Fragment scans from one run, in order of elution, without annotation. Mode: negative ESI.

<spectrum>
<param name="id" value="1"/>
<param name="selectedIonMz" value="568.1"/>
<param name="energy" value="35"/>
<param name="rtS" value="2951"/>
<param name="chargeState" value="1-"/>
<mzs>522.9 521.8 520.8 510.2 506.2 500.7 499.8 498.8 432.7 348.7 347.8 304.1 219.0 207.1</mzs>
<intensities>48 76 39 38 36 129 59 42 48 30 1000 154 56 240</intensities>
</spectrum>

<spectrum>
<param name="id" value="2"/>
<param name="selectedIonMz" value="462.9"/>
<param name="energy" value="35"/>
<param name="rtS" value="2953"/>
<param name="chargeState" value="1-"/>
<mzs>405.8 404.8 403.8 221.0 218.9</mzs>
<intensities>135 1000 114 39 58</intensities>
</spectrum>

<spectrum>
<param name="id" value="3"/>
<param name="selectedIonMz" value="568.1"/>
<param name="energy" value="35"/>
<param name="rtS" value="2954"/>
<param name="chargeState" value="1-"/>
<mzs>551.0 522.9 521.9 521.1 511.0 500.9 498.6 467.1 432.8 347.9 324.9 322.9 304.0 219.0 207.0</mzs>
<intensities>46 60 44 68 50 30 46 51 35 1000 38 53 170 31 157</intensities>
</spectrum>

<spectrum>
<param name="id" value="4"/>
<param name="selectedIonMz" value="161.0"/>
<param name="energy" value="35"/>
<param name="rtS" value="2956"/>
<mzs>161.0 143.0 132.0 125.0 93.0 88.7 73.0</mzs>
<intensities>1000 32 18 552 21 29 50</intensities>
</spectrum>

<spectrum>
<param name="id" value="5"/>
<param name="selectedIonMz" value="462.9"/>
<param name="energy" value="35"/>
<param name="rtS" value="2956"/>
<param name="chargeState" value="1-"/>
<mzs>405.8 404.8 403.8 402.9 394.9 221.0 218.9</mzs>
<intensities>101 1000 95 31 34 44 51</intensities>
</spectrum>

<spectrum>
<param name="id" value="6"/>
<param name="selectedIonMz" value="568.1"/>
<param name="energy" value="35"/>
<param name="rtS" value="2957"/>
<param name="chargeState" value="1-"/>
<mzs>523.6 521.8 508.8 506.2 500.7 498.6 432.7 348.9 347.8 324.9 304.1 219.0 207.1</mzs>
<intensities>42 78 57 45 115 68 42 89 1000 32 150 41 210</intensities>
</spectrum>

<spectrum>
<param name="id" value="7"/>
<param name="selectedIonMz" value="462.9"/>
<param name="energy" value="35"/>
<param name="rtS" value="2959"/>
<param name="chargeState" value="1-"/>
<mzs>405.9 404.9 403.9 402.8 394.8 221.0 218.9 161.0</mzs>
<intensities>134 1000 136 35 48 46 62 40</intensities>
</spectrum>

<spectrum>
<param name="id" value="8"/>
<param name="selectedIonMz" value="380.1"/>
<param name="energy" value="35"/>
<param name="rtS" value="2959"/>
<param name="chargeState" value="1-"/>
<mzs>346.0 310.9 306.0 303.2 302.1 266.1 265.0</mzs>
<intensities>42 43 32 158 1000 69 327</intensities>
</spectrum>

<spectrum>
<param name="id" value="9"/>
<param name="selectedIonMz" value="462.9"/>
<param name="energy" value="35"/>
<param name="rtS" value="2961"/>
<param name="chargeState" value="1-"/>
<mzs>417.0 415.8 405.9 404.8 403.8 394.9 220.9 219.0</mzs>
<intensities>37 44 184 1000 167 37 54 62</intensities>
</spectrum>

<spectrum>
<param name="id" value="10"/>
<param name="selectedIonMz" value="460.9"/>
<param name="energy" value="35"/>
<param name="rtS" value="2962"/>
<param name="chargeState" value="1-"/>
<mzs>415.8 413.8 403.9 402.8 393.0 218.8 161.0</mzs>
<intensities>46 49 148 1000 58 109 44</intensities>
</spectrum>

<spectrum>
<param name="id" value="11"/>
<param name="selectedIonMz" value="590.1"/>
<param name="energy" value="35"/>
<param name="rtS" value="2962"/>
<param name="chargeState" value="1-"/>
<mzs>570.6 544.6 543.9 542.8 541.9 532.9 531.9 522.8 521.9 521.0 520.3 462.8 452.6 449.9 448.7 369.9 367.9 305.1 304.0 225.3 207.9 207.0</mzs>
<intensities>96 255 80 249 291 335 798 942 229 66 186 240 97 273 1000 114 82 87 773 70 76 688</intensities>
</spectrum>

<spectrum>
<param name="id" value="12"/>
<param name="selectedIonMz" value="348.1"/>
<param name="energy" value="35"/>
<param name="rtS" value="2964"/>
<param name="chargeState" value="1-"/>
<mzs>305.1 304.0 290.9 278.9 208.0 207.0</mzs>
<intensities>100 1000 359 63 48 889</intensities>
</spectrum>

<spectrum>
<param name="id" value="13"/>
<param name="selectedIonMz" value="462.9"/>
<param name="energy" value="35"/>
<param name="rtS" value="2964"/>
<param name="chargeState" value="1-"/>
<mzs>405.8 404.8 404.0 394.9 220.9 218.9</mzs>
<intensities>145 1000 139 31 36 51</intensities>
</spectrum>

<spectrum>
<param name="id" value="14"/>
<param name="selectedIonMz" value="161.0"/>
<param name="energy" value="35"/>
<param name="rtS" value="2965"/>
<mzs>161.0 125.9 125.0 116.8 114.1 88.8 59.0</mzs>
<intensities>1000 63 843 33 25 75 25</intensities>
</spectrum>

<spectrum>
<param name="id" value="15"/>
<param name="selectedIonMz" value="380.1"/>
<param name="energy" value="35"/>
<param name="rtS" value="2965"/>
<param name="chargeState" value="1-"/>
<mzs>345.9 310.7 303.1 302.1 266.0 265.0</mzs>
<intensities>42 36 206 1000 34 365</intensities>
</spectrum>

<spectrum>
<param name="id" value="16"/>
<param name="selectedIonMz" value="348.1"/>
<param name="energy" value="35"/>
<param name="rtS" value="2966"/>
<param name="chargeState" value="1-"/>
<mzs>305.0 304.0 290.9 281.0 278.9 208.0 207.0</mzs>
<intensities>90 992 401 31 54 43 1000</intensities>
</spectrum>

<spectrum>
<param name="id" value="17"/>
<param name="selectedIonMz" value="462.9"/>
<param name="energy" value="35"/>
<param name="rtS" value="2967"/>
<mzs>416.9 415.8 405.8 404.8 404.1 394.8 220.9 218.9 162.9 160.9</mzs>
<intensities>41 48 152 1000 261 53 58 51 31 33</intensities>
</spectrum>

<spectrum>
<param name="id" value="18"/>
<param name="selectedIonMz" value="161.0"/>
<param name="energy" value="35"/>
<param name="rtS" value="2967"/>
<mzs>161.0 127.4 126.0 124.9 117.0 114.7 113.0 101.1 92.7 89.1 88.1 73.0</mzs>
<intensities>1000 29 28 607 33 41 28 28 72 77 28 19</intensities>
</spectrum>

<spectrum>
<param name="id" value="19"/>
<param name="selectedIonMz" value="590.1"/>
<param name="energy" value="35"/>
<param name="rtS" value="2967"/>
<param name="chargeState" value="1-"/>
<mzs>544.7 543.7 542.7 541.9 532.9 531.9 527.3 522.9 522.3 521.1 520.2 497.0 464.8 463.8 463.0 452.9 449.9 448.9 440.2 305.1 304.0 207.0</mzs>
<intensities>119 156 246 84 127 520 54 939 62 73 164 51 64 51 92 58 125 1000 57 151 800 738</intensities>
</spectrum>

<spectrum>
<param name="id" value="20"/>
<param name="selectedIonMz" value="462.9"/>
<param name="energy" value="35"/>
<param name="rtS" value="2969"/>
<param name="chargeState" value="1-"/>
<mzs>415.7 405.8 404.8 403.7 402.8 395.0 221.0 219.0 160.9</mzs>
<intensities>41 144 1000 223 117 54 42 57 43</intensities>
</spectrum>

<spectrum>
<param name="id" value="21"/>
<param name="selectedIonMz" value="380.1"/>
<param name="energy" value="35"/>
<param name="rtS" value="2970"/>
<mzs>310.8 303.1 302.1 266.1 265.0</mzs>
<intensities>40 167 1000 46 388</intensities>
</spectrum>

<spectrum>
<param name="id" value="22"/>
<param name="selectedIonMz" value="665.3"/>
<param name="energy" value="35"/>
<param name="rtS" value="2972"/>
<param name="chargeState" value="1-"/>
<mzs>620.0 618.9 618.2 603.4 597.7 596.5 595.6 559.0 457.3 444.0</mzs>
<intensities>43 1000 353 54 30 133 79 30 430 36</intensities>
</spectrum>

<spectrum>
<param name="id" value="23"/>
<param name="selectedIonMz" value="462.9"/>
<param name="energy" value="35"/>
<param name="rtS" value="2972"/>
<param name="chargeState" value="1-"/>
<mzs>416.9 415.8 405.8 404.9 403.8 402.9 221.0 219.0</mzs>
<intensities>45 30 176 1000 148 112 39 39</intensities>
</spectrum>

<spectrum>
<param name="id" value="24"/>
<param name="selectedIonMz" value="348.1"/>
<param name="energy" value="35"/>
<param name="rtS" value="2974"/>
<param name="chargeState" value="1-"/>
<mzs>305.2 304.1 290.9 281.0 278.8 208.1 207.0</mzs>
<intensities>49 1000 419 37 65 35 979</intensities>
</spectrum>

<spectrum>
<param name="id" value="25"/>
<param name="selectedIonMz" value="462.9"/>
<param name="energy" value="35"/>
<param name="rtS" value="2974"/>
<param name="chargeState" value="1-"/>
<mzs>415.8 405.9 404.9 404.1 394.8 220.9 218.8</mzs>
<intensities>36 177 1000 241 37 58 86</intensities>
</spectrum>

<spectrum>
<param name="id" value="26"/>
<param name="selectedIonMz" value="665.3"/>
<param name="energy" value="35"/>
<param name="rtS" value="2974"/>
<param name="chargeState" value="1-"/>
<mzs>619.8 618.8 617.7 603.4 602.5 597.9 596.6 595.5 591.7 528.6 457.3 443.8</mzs>
<intensities>45 1000 116 47 38 30 201 87 32 64 348 42</intensities>
</spectrum>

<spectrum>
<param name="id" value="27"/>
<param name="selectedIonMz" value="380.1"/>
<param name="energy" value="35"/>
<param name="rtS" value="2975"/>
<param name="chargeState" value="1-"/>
<mzs>346.0 310.8 303.1 302.0 266.0 265.0</mzs>
<intensities>58 34 206 1000 50 417</intensities>
</spectrum>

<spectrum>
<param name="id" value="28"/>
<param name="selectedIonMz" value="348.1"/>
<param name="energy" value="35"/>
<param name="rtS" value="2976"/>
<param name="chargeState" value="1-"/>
<mzs>305.0 304.0 290.9 281.1 278.9 208.0 207.0</mzs>
<intensities>69 1000 395 35 71 46 990</intensities>
</spectrum>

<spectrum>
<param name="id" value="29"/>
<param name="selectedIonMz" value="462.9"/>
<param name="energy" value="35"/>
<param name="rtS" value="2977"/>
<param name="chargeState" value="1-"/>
<mzs>416.8 405.9 404.8 404.0 220.9 218.9</mzs>
<intensities>37 181 1000 197 58 53</intensities>
</spectrum>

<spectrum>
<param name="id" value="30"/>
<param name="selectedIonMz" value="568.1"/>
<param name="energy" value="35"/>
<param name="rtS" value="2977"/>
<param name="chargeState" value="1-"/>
<mzs>525.2 523.0 521.9 521.2 510.9 508.4 500.7 498.9 430.9 348.9 347.9 324.7 323.1 304.1 218.9 207.0</mzs>
<intensities>32 64 70 65 41 64 121 95 47 33 1000 33 33 202 55 192</intensities>
</spectrum>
